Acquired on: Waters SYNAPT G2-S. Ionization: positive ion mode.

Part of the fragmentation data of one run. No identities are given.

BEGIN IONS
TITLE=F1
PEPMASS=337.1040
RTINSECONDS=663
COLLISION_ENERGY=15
96.044 33
99.026 28
109.104 28
110.033 20
120.081 27
143.993 37
148.867 32
164.876 62
197.890 20
228.954 32
239.115 45
243.104 21
248.109 86
258.904 39
279.861 25
321.718 18
337.105 100
END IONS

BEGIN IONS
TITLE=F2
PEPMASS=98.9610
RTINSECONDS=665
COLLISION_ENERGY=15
50.900 47
63.917 100
69.102 29
70.992 98
80.911 84
81.004 85
81.938 42
86.048 55
87.863 60
92.900 33
END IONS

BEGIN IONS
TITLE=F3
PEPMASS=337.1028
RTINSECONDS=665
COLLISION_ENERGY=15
95.085 12
107.086 10
141.992 6
150.927 55
167.080 10
174.028 8
174.861 5
192.040 6
201.952 100
212.978 4
225.095 15
230.037 8
232.740 12
256.165 5
267.260 6
271.081 15
307.132 5
312.179 6
323.082 4
337.102 22
END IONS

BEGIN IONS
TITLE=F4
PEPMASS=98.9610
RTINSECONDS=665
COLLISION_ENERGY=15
63.005 100
END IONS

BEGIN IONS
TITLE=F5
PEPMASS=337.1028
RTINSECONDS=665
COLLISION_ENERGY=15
93.065 14
95.084 8
120.867 7
122.924 12
131.088 14
139.076 13
149.882 11
169.929 8
183.043 11
226.116 37
293.099 22
297.084 27
297.100 11
328.200 100
337.100 6
END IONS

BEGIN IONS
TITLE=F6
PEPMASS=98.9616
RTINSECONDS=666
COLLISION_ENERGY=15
58.956 7
59.031 4
66.052 17
67.975 18
69.988 5
73.107 28
78.010 4
79.000 100
79.036 4
81.960 8
91.127 5
95.109 6
END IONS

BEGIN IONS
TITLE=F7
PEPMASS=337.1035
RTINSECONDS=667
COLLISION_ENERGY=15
70.026 26
91.054 100
93.071 43
109.101 36
114.036 60
123.094 96
127.028 30
127.979 43
133.087 60
137.132 45
138.891 49
138.902 34
141.971 28
147.087 72
177.089 77
182.947 42
192.039 40
200.875 45
220.817 40
261.103 66
264.068 32
264.137 49
266.963 79
279.087 81
322.169 30
323.177 30
333.184 79
337.107 88
END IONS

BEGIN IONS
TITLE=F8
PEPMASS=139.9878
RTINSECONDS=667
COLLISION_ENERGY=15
69.487 100
END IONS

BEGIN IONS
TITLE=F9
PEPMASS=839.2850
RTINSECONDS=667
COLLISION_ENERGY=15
56.909 5
65.972 10
97.885 6
102.871 18
124.124 4
137.037 10
157.932 4
205.213 9
256.939 4
287.780 5
329.137 22
389.116 5
391.716 5
459.502 6
571.231 4
593.823 4
612.094 4
620.259 5
716.913 6
783.855 16
785.147 22
790.822 5
799.577 8
815.339 7
816.653 24
825.590 14
831.397 9
839.284 100
END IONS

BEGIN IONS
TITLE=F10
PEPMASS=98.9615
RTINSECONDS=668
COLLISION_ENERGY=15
81.312 100
93.334 86
END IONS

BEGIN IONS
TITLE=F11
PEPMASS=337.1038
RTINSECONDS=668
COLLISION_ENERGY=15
95.087 30
99.045 23
109.098 17
122.997 14
125.871 16
135.123 27
136.861 14
136.988 38
161.096 21
171.094 32
177.019 22
190.860 13
194.068 45
204.086 25
217.191 16
231.006 19
242.146 18
244.020 21
265.121 13
274.866 100
277.176 20
279.864 27
337.103 22
END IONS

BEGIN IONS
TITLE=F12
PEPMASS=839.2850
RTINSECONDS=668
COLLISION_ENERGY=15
71.987 2
84.083 2
107.049 1
129.103 3
227.199 2
354.179 2
380.172 2
432.206 2
477.742 3
492.559 33
543.334 2
572.288 2
599.153 1
633.579 2
663.004 1
665.354 2
698.401 1
733.983 2
767.263 2
769.935 2
785.719 1
793.917 2
795.088 2
803.218 4
820.021 2
831.206 3
836.128 3
839.284 100
END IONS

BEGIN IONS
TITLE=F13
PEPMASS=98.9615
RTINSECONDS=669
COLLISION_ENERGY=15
69.045 85
82.440 44
89.696 71
90.228 100
91.171 76
END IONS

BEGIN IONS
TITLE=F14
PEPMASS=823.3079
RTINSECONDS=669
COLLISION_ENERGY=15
113.060 7
203.070 3
281.930 3
302.842 3
355.972 3
366.209 3
469.333 3
470.206 3
472.250 2
496.014 2
509.824 3
542.761 4
586.148 4
679.267 5
680.290 3
711.262 5
725.449 3
747.513 3
751.280 11
751.295 12
752.292 7
752.799 3
753.289 5
762.152 3
775.336 3
784.629 3
811.714 9
823.309 100
END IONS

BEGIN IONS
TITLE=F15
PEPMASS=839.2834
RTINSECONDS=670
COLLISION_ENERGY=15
279.096 2
284.936 2
382.265 2
398.239 1
515.548 2
549.287 2
571.267 2
572.254 2
595.318 1
607.108 2
614.691 4
634.295 3
683.713 2
685.324 2
717.342 2
721.357 2
725.930 2
742.684 5
752.998 3
758.588 1
766.122 2
809.131 2
814.438 2
822.405 2
826.011 1
830.800 3
834.829 3
839.285 100
END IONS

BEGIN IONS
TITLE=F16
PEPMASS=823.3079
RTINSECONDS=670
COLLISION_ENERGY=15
55.017 2
113.062 2
176.012 2
406.151 1
434.189 2
483.356 1
551.821 2
645.439 2
679.269 5
679.279 2
680.266 2
680.278 2
692.242 2
692.587 4
700.476 1
705.873 1
711.259 3
751.285 23
752.285 5
752.306 2
753.305 1
793.227 1
795.121 1
805.841 2
808.252 1
815.898 1
818.885 5
823.309 100
END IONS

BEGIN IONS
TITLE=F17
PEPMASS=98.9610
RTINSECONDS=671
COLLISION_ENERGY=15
87.453 100
END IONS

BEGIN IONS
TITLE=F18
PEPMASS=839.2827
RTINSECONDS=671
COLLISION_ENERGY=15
55.042 5
90.868 7
96.892 5
100.992 4
111.046 3
152.149 4
181.208 5
200.094 15
200.220 3
351.716 4
352.030 9
580.261 4
685.850 4
717.434 3
734.611 12
745.940 3
746.911 3
748.052 3
756.849 5
768.481 7
789.665 10
812.814 5
814.184 12
817.103 6
819.075 4
835.404 10
837.368 17
839.283 100
END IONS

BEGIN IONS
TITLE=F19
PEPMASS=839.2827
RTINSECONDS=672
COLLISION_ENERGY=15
131.092 3
144.029 2
173.125 2
252.097 2
331.226 2
341.302 2
360.221 2
362.957 7
368.139 2
403.372 39
439.250 2
511.150 2
554.543 2
627.710 3
628.028 3
640.508 2
653.377 4
713.260 2
738.402 3
749.894 4
756.001 2
772.521 2
774.075 3
809.443 3
817.876 3
819.412 3
826.883 2
839.283 100
END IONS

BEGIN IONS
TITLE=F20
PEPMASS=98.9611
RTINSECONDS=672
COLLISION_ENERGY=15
70.895 100
END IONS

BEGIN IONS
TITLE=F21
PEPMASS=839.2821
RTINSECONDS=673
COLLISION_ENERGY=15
68.013 8
69.095 23
93.006 8
139.873 7
155.873 16
240.230 4
251.884 6
291.252 6
301.355 5
413.505 12
484.027 5
569.732 6
641.871 4
773.409 4
775.458 7
790.734 9
790.814 13
796.459 5
806.126 12
807.231 5
812.280 38
816.720 5
824.257 5
826.071 5
833.131 5
833.973 6
837.743 11
839.284 100
END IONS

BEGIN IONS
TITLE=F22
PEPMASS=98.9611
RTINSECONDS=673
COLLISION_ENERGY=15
63.016 78
65.029 93
85.220 100
END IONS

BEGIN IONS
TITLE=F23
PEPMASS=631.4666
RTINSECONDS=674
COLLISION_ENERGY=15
100.078 7
109.064 6
152.954 8
228.147 20
241.941 7
243.268 100
249.098 6
264.263 18
277.212 16
304.253 15
325.120 12
336.172 7
375.263 7
389.211 16
401.658 6
413.154 6
443.336 6
491.210 12
517.376 6
536.396 9
537.324 25
537.344 9
543.358 6
543.415 9
549.966 7
551.500 7
620.281 7
631.472 34
END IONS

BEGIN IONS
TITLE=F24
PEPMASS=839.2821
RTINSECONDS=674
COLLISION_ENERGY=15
75.054 2
84.084 2
120.083 2
140.071 2
144.077 3
227.199 5
339.239 2
343.022 2
474.149 6
563.245 2
564.320 5
590.529 2
611.673 3
663.471 6
705.593 10
705.816 4
712.204 5
737.344 2
751.373 2
764.024 3
776.743 4
780.010 2
783.288 2
793.732 2
804.496 3
828.236 2
830.156 3
839.286 100
END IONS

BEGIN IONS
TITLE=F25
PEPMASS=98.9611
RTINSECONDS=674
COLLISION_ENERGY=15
84.229 100
94.957 6
END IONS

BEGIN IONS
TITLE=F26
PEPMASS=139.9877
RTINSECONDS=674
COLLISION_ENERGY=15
98.960 100
END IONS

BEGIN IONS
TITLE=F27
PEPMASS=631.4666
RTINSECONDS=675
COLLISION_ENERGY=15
93.071 40
107.005 37
159.115 23
163.107 45
167.078 28
200.173 28
215.093 20
221.135 38
253.121 27
264.270 54
265.048 19
266.274 20
271.165 26
289.711 17
304.857 56
320.671 28
330.164 19
381.266 29
392.730 36
404.850 44
422.331 41
429.736 19
435.373 44
536.318 33
537.329 100
544.226 24
589.239 22
631.464 81
END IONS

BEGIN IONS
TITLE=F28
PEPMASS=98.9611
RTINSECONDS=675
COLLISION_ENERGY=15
50.061 20
52.897 100
54.966 18
56.036 81
57.903 56
62.029 49
63.891 81
65.930 79
66.905 26
69.939 38
94.051 66
END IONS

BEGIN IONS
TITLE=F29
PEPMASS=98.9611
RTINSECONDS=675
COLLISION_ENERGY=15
51.069 74
83.713 100
88.256 96
END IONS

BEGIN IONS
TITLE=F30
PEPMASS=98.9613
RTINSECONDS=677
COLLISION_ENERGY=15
67.015 54
69.944 100
80.013 31
80.982 21
END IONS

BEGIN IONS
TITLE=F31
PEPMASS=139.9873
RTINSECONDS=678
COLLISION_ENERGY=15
100.955 100
END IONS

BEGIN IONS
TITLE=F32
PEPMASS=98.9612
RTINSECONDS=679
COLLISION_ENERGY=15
54.024 40
54.894 19
58.920 22
60.945 14
67.044 26
68.999 19
81.005 14
82.896 16
83.118 100
86.075 14
87.120 22
92.080 17
END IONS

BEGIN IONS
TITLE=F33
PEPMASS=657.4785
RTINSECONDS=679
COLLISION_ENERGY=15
103.056 13
126.119 19
157.089 13
186.226 95
210.109 23
215.048 9
227.197 16
253.193 15
254.168 11
285.120 10
363.145 100
363.897 69
380.068 27
388.396 9
390.994 16
419.382 10
430.518 12
492.067 10
510.763 13
555.923 14
557.604 13
569.199 11
597.208 11
597.710 10
607.970 14
640.279 11
643.544 9
657.487 42
END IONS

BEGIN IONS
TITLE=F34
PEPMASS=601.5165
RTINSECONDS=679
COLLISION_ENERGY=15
81.070 14
82.073 7
121.105 13
123.115 8
149.073 7
171.138 9
201.130 8
209.827 7
247.243 11
248.910 6
251.206 9
263.234 6
269.098 7
308.933 6
329.168 6
339.285 6
345.310 6
376.783 14
377.307 6
393.326 6
416.736 6
421.045 7
508.059 10
528.473 18
545.242 8
546.502 8
559.345 7
601.516 100
END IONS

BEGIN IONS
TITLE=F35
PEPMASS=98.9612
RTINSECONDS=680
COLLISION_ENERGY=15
50.931 88
90.675 100
END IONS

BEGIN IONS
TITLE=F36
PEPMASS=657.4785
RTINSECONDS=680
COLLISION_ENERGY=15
81.068 8
91.056 9
106.068 5
106.956 6
136.970 6
161.008 5
212.125 6
226.909 100
237.098 5
298.123 12
367.174 6
397.220 5
403.447 7
406.228 8
422.378 5
442.976 6
463.520 10
481.208 7
514.388 12
525.529 41
561.335 10
599.549 9
616.178 9
618.320 12
640.408 21
643.548 6
657.473 35
657.488 32
END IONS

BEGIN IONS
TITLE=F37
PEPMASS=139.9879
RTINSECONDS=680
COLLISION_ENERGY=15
98.961 100
END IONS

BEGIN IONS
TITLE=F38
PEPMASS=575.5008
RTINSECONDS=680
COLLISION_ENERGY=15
67.055 9
93.067 3
97.065 3
107.087 3
137.132 4
168.136 4
228.148 5
235.165 6
247.238 5
335.263 4
347.987 5
376.222 8
377.121 3
385.053 5
387.130 5
421.222 100
421.251 3
421.305 3
456.094 3
475.132 4
481.057 3
489.082 2
506.512 2
521.253 4
530.840 2
535.276 2
542.727 4
575.499 65
END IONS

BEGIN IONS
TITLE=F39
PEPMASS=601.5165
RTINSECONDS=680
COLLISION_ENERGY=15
81.072 8
114.035 7
119.086 7
121.101 7
135.079 12
148.121 5
163.075 7
192.045 15
215.126 7
251.139 8
257.069 6
259.207 7
262.040 7
305.049 7
312.295 6
316.077 8
325.282 10
338.804 7
339.288 7
341.088 6
341.309 7
357.144 9
426.757 12
435.993 5
509.463 6
528.471 9
585.593 8
601.514 100
END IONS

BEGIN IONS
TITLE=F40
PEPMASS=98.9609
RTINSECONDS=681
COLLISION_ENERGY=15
66.023 9
77.936 85
78.999 18
80.974 12
84.107 100
84.903 18
88.005 17
95.067 9
END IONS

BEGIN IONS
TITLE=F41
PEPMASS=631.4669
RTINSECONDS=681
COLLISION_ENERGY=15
104.973 6
113.958 6
167.907 100
177.874 15
193.933 5
199.164 9
209.824 8
264.270 20
265.273 10
325.140 11
330.800 8
331.341 6
343.204 6
355.311 12
424.178 39
427.150 4
446.823 6
475.522 5
484.203 9
500.448 32
502.175 5
517.193 9
535.518 8
553.688 11
560.844 5
573.875 7
605.284 9
631.467 22
END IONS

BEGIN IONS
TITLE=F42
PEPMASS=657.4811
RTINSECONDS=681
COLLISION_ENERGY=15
129.050 10
159.093 10
183.083 46
204.826 100
227.199 19
229.204 17
279.323 10
299.197 20
340.944 18
390.989 11
390.998 10
399.453 14
447.265 18
466.310 10
487.023 15
510.238 12
540.901 15
569.183 12
597.986 12
600.834 12
604.209 13
611.537 13
617.182 12
641.485 23
643.533 13
643.567 10
651.585 13
657.486 90
END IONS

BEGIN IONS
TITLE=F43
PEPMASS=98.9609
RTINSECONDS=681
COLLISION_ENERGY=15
58.021 100
71.861 42
END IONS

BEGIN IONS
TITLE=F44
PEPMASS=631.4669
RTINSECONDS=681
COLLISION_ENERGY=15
84.081 13
110.072 12
157.101 12
163.146 17
171.099 35
171.148 17
187.002 16
210.001 16
213.012 27
263.141 10
265.272 12
282.273 9
296.744 16
299.979 10
306.057 18
323.082 22
329.164 18
351.249 26
358.073 19
432.151 16
485.433 29
519.336 21
537.334 28
561.260 14
569.355 11
598.143 10
613.534 14
631.465 100
END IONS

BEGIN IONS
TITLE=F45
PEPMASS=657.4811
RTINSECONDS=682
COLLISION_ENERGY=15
118.074 42
143.117 14
201.126 26
227.198 28
269.222 42
277.136 34
279.202 28
293.146 23
321.201 54
386.271 29
408.295 28
409.736 33
418.988 14
422.394 29
467.361 16
508.336 19
533.961 47
549.808 27
570.203 18
615.142 47
624.298 18
641.300 15
641.384 15
642.283 34
643.348 34
657.473 100
657.489 61
END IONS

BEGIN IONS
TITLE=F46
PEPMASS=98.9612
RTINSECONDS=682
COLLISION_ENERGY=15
55.011 19
60.956 37
60.983 26
66.033 22
80.081 50
85.903 17
86.999 100
88.004 16
END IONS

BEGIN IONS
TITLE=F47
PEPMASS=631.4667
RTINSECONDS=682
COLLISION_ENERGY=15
84.081 42
102.056 52
113.060 67
167.028 42
171.105 26
194.126 27
199.175 60
228.894 95
235.144 49
265.269 85
271.741 33
289.250 36
305.173 36
319.230 39
362.124 29
362.787 80
367.829 37
402.255 54
404.893 30
446.232 39
493.534 53
548.660 82
552.426 37
570.524 50
573.241 39
609.543 27
612.795 75
631.460 100
END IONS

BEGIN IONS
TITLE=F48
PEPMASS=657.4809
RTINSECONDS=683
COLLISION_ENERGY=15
59.940 93
145.903 18
157.134 9
204.179 13
227.198 19
256.200 76
283.278 9
357.197 10
357.783 11
367.158 11
391.271 8
392.984 11
435.751 8
445.268 12
451.371 10
485.186 10
537.151 14
552.193 9
559.479 12
577.506 16
597.993 10
623.017 74
635.142 20
641.282 9
642.295 8
643.548 11
649.850 13
657.479 100
END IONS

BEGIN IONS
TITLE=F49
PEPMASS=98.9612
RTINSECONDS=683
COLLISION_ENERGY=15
89.157 100
END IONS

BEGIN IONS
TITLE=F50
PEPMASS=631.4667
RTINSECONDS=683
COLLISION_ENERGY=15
103.925 24
119.049 21
135.119 11
184.090 25
227.198 23
252.267 12
264.269 49
264.821 11
276.908 15
293.855 11
312.864 15
355.046 12
363.236 13
368.093 15
368.723 12
392.260 48
403.718 13
435.269 14
477.756 21
493.233 14
531.654 14
566.523 65
567.510 13
570.306 19
571.960 16
591.416 11
599.298 16
631.466 100
END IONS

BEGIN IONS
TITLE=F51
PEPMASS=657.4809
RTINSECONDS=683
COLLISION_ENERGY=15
91.054 33
108.976 53
112.991 27
203.119 24
229.116 22
266.007 31
270.735 44
282.275 23
286.052 23
338.781 42
340.857 42
377.248 27
391.270 66
397.161 41
400.888 56
417.087 30
428.714 27
447.268 22
475.943 33
524.334 27
537.698 41
562.202 58
569.204 27
600.990 24
604.696 44
616.620 54
644.901 29
657.483 100
END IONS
